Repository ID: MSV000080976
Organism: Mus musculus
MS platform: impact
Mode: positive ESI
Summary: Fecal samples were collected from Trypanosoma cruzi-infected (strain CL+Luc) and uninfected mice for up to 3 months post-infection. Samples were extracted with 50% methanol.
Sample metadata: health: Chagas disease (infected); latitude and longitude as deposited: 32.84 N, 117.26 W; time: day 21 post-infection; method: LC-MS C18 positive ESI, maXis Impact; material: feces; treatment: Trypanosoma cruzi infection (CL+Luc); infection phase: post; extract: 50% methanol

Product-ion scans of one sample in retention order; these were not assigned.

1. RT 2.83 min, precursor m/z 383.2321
mz = [84.088, 110.078, 116.077, 169.104, 183.155, 211.149, 234.129, 235.132, 284.164, 364.190]
int = [100.0, 23.8, 13.9, 30.6, 43.8, 15.0, 80.4, 14.8, 66.1, 12.9]

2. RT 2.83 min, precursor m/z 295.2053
mz = [91.061, 107.055, 119.055, 120.052, 136.082, 137.086, 150.084, 206.122, 252.050, 278.181]
int = [19.2, 28.1, 18.3, 8.0, 100.0, 7.9, 61.7, 34.8, 7.7, 21.0]

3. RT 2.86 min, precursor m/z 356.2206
mz = [110.077, 111.080, 120.087, 138.099, 156.083, 162.060, 183.120, 310.217, 354.207, 356.221]
int = [95.0, 9.7, 9.4, 13.1, 55.7, 13.2, 17.4, 60.6, 9.4, 100.0]

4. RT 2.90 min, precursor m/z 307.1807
mz = [70.073, 86.104, 112.093, 137.067, 170.102, 175.125, 203.039, 221.051, 272.177, 307.179]
int = [100.0, 12.4, 71.4, 36.6, 15.3, 19.9, 11.3, 12.4, 13.0, 11.5]

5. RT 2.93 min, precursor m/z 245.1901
mz = [69.077, 84.087, 86.104, 102.097, 113.079, 120.085, 155.124, 162.059, 194.080, 209.102]
int = [6.0, 16.4, 100.0, 8.5, 4.2, 4.2, 10.3, 5.9, 4.1, 5.8]

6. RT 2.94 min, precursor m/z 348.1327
mz = [105.064, 129.108, 132.050, 133.057, 216.119, 244.112, 248.143, 330.123, 331.125, 348.134]
int = [10.8, 11.3, 45.4, 9.6, 9.5, 31.3, 22.8, 100.0, 16.9, 97.5]

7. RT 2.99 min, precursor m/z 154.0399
mz = [117.064, 118.074, 128.055, 129.053, 130.072, 132.051, 144.052, 145.056, 146.066]
int = [12.0, 4.2, 100.0, 17.8, 9.1, 6.5, 4.9, 5.7, 81.4]

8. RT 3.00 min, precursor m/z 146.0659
mz = [91.061, 105.051, 117.063, 128.056, 129.052, 146.066]
int = [6.9, 5.2, 7.0, 100.0, 27.7, 48.8]

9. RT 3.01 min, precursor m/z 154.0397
mz = [105.053, 117.062, 128.055, 129.062, 130.072, 132.051, 133.057, 145.059, 146.066, 147.069]
int = [8.7, 11.5, 96.4, 42.6, 21.3, 21.1, 10.4, 11.8, 100.0, 7.0]

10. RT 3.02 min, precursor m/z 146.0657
mz = [91.061, 105.051, 117.064, 118.072, 128.056, 129.054, 130.048, 132.050, 146.066]
int = [17.2, 7.9, 11.6, 6.7, 100.0, 27.3, 5.1, 4.6, 45.0]

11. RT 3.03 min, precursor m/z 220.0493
mz = [117.062, 128.055, 132.050, 145.058, 146.066, 147.068, 162.060, 192.038, 202.022, 204.041]
int = [7.7, 34.7, 7.4, 12.1, 100.0, 7.4, 19.3, 6.5, 26.1, 8.5]

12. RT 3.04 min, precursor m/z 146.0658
mz = [91.061, 101.045, 105.051, 117.064, 118.071, 128.056, 129.053, 130.048, 132.050, 146.066]
int = [17.6, 4.1, 6.1, 10.4, 6.3, 100.0, 30.4, 5.9, 4.6, 43.4]

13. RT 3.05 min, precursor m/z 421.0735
mz = [146.065, 214.052, 222.048, 230.018, 230.047, 238.044, 240.058, 248.028, 266.037, 284.048]
int = [13.0, 14.0, 12.3, 15.1, 16.4, 15.4, 20.4, 42.2, 100.0, 17.2]

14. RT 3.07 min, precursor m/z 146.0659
mz = [91.061, 101.045, 105.052, 117.064, 118.070, 128.056, 129.055, 130.049, 132.051, 146.066]
int = [15.0, 4.8, 7.1, 11.1, 6.4, 100.0, 29.9, 5.1, 7.3, 38.5]

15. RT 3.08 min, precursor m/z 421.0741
mz = [146.066, 214.052, 220.033, 230.018, 230.047, 238.042, 240.059, 248.028, 266.038, 284.047]
int = [12.0, 15.8, 11.5, 13.7, 13.2, 11.9, 18.3, 41.9, 100.0, 17.6]

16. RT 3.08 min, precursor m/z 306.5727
mz = [128.056, 146.066, 147.069, 202.023, 220.033, 222.049, 238.043, 240.059, 248.027, 266.038]
int = [7.9, 100.0, 9.2, 10.6, 16.1, 8.3, 30.2, 14.1, 16.2, 35.0]

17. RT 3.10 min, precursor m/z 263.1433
mz = [70.073, 103.061, 116.077, 120.087, 130.072, 146.067, 192.063, 208.059, 238.044, 261.163]
int = [9.1, 12.8, 19.6, 100.0, 9.4, 11.4, 12.6, 10.3, 9.5, 19.7]

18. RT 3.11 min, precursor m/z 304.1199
mz = [146.066, 158.125, 159.100, 202.023, 220.032, 238.042, 240.057, 248.028, 266.038, 304.120]
int = [100.0, 15.3, 15.1, 16.0, 22.8, 42.7, 16.0, 21.1, 45.0, 14.5]

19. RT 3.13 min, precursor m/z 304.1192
mz = [146.066, 159.098, 172.091, 220.033, 231.125, 238.043, 240.059, 243.093, 248.028, 266.037]
int = [48.3, 65.1, 27.0, 37.2, 76.8, 100.0, 41.1, 77.2, 46.4, 77.3]

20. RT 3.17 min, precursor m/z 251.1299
mz = [107.056, 112.118, 147.049, 155.124, 172.093, 177.047, 220.032, 234.958, 238.043, 243.092]
int = [100.0, 36.5, 37.2, 38.0, 44.9, 29.9, 33.7, 33.0, 33.9, 81.8]

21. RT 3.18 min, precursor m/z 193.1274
mz = [91.061, 105.077, 128.056, 129.057, 131.092, 132.050, 133.107, 134.110, 146.066, 147.069]
int = [27.4, 38.4, 46.8, 7.3, 10.1, 14.6, 50.7, 6.4, 100.0, 14.6]

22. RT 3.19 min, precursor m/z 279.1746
mz = [86.105, 103.061, 120.087, 121.090]
int = [6.7, 13.9, 100.0, 10.8]

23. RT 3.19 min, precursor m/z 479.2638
mz = [133.107, 136.083, 233.118, 249.113, 251.130, 252.134]
int = [5.0, 4.4, 6.2, 11.0, 100.0, 17.0]

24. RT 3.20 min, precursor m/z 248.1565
mz = [84.088, 107.056, 112.118, 120.063, 131.055, 155.124, 182.077, 210.072, 225.096, 226.099]
int = [17.1, 15.9, 24.1, 9.5, 10.7, 57.5, 9.1, 13.9, 100.0, 12.5]

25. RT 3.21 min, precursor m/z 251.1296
mz = [84.088, 91.060, 107.056, 112.118, 155.123, 156.127, 223.032, 225.095, 226.099, 241.042]
int = [31.0, 23.4, 57.8, 35.3, 68.5, 34.2, 29.8, 100.0, 77.2, 34.2]

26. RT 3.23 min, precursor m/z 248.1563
mz = [84.088, 91.062, 107.056, 112.118, 113.077, 131.055, 155.123, 210.073, 225.096, 226.099]
int = [14.5, 10.7, 15.1, 24.7, 12.4, 11.9, 59.8, 16.5, 100.0, 14.2]

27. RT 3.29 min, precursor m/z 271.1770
mz = [84.088, 107.056, 112.118, 135.050, 150.074, 155.123, 163.081, 165.096, 191.075, 206.121]
int = [19.0, 100.0, 32.3, 17.8, 57.1, 56.9, 22.2, 22.1, 50.3, 12.2]

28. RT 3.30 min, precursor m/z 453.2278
mz = [84.088, 110.077, 120.087, 126.027, 129.108, 206.124, 328.217, 393.215, 451.218, 453.227]
int = [16.8, 17.3, 25.7, 27.3, 16.0, 17.5, 43.2, 17.1, 100.0, 40.6]

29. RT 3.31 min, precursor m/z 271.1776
mz = [84.088, 107.056, 112.119, 135.050, 150.073, 155.124, 163.081, 165.096, 191.075, 206.122]
int = [20.1, 100.0, 36.7, 17.0, 52.3, 53.9, 21.5, 18.7, 37.5, 11.7]

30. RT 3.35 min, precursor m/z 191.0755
mz = [91.063, 105.076, 128.056, 132.050, 133.106, 134.068, 145.054, 146.066, 147.069, 162.060]
int = [9.4, 11.8, 52.1, 15.2, 5.5, 7.4, 6.4, 100.0, 14.3, 14.0]
